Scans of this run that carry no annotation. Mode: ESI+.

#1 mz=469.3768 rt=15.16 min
strong (>30%): 469.3767 287.1740
medium (5-30%): 288.1776 240.9110 189.0016 104.9710
weak (<5%): 467.6952 466.5271 452.2801 420.7802 408.2351 327.0744 304.3678 264.9423 228.9362 215.1464 214.0690 212.2390 183.0551 168.1935 167.0478 131.9667

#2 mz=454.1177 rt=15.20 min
strong (>30%): 187.0337
medium (5-30%): 413.2708 393.7313 341.1052 331.1799 296.9748 268.9330 253.0777 227.0328 213.0233 209.0798 206.8486 201.0380 189.9992 187.0598 173.1324 173.0128 170.9961 132.9917 125.9314 120.9622 115.9651

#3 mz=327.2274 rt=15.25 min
strong (>30%): 327.2264 233.8984 230.8724 220.8680 215.8879 210.8810
medium (5-30%): 264.9895 261.8871 256.8821 253.9034 243.8872 240.9234 239.8766 235.8968 232.8741 228.8932 217.8829 212.8772 202.8588 192.8721 122.9733 115.9647

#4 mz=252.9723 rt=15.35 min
strong (>30%): 117.9620 115.9653
medium (5-30%): 249.9198 223.0850 208.8895 201.8846 193.9434 190.9075 190.0242 185.0146 181.0440 158.9211 155.8787 143.9671 139.1125 133.9724 131.0028 126.9711 119.9536 118.9552 116.9664 114.9614

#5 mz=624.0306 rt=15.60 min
strong (>30%): 622.0301
medium (5-30%): 558.0230 540.0059 477.9890 393.9715
weak (<5%): 624.0367 559.0149 541.0078 475.9906 455.9876 415.9727 413.9817 331.9484 309.9459

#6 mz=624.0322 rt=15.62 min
strong (>30%): 622.0281
medium (5-30%): 540.0059 477.9863 455.9851
weak (<5%): 624.0341 558.0184 475.9944 415.9734 413.9760 393.9708 331.9484 290.9273 269.9364

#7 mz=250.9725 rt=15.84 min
strong (>30%): 115.9593
medium (5-30%): 227.9567 200.9370 198.8881 198.0564 170.9623 165.8280 164.0538 157.0872 149.1311 133.9708 133.1020 131.9784 127.8932 117.9970 113.9645 108.9136 107.0505 99.9844 97.9957 96.9380 58.9847

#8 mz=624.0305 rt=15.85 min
strong (>30%): 622.0287
medium (5-30%): 558.0134 540.0077 477.9872 475.9902
weak (<5%): 541.0038 455.9848 415.9733 413.9736 393.9701 331.9526

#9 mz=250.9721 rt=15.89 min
strong (>30%): 133.9702 115.9594 113.9619
medium (5-30%): 215.1321 197.8913 194.9439 189.8661 188.9312 188.8825 185.9287 174.8966 158.9266 151.9798 149.9185 131.9730 117.9589 114.9597 99.9879 99.0433 98.9920 91.0569 85.1122

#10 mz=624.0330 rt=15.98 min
strong (>30%): 622.0292
medium (5-30%): 558.0162 540.0054 477.9902
weak (<5%): 624.0364 541.0079 478.9897 475.9927 457.9876 455.9871 415.9692 413.9723 393.9702 373.9574 331.9525

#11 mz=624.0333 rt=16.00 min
strong (>30%): 622.0286
medium (5-30%): 540.0039
weak (<5%): 624.0301 558.0176 541.0067 477.9895 475.9950 455.9873 415.9733 393.9729 351.9628

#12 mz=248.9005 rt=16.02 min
strong (>30%): 133.9680 115.9593
medium (5-30%): 235.8661 225.8726 220.9053 208.9240 200.0614 192.9059 191.9113 187.0085 178.9825 177.9071 161.9424 156.9776 156.8898 148.0964 131.9791 131.9373 124.0868 114.9644 113.9635 97.9899

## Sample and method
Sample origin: Homo sapiens
Acquired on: maXis
Study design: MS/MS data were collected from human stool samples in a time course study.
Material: stool
Method: maXis instrument, MS/MS
Dataset: Human Stool Study from Human Stool
Keywords: Human, Time Course, Stool
MassIVE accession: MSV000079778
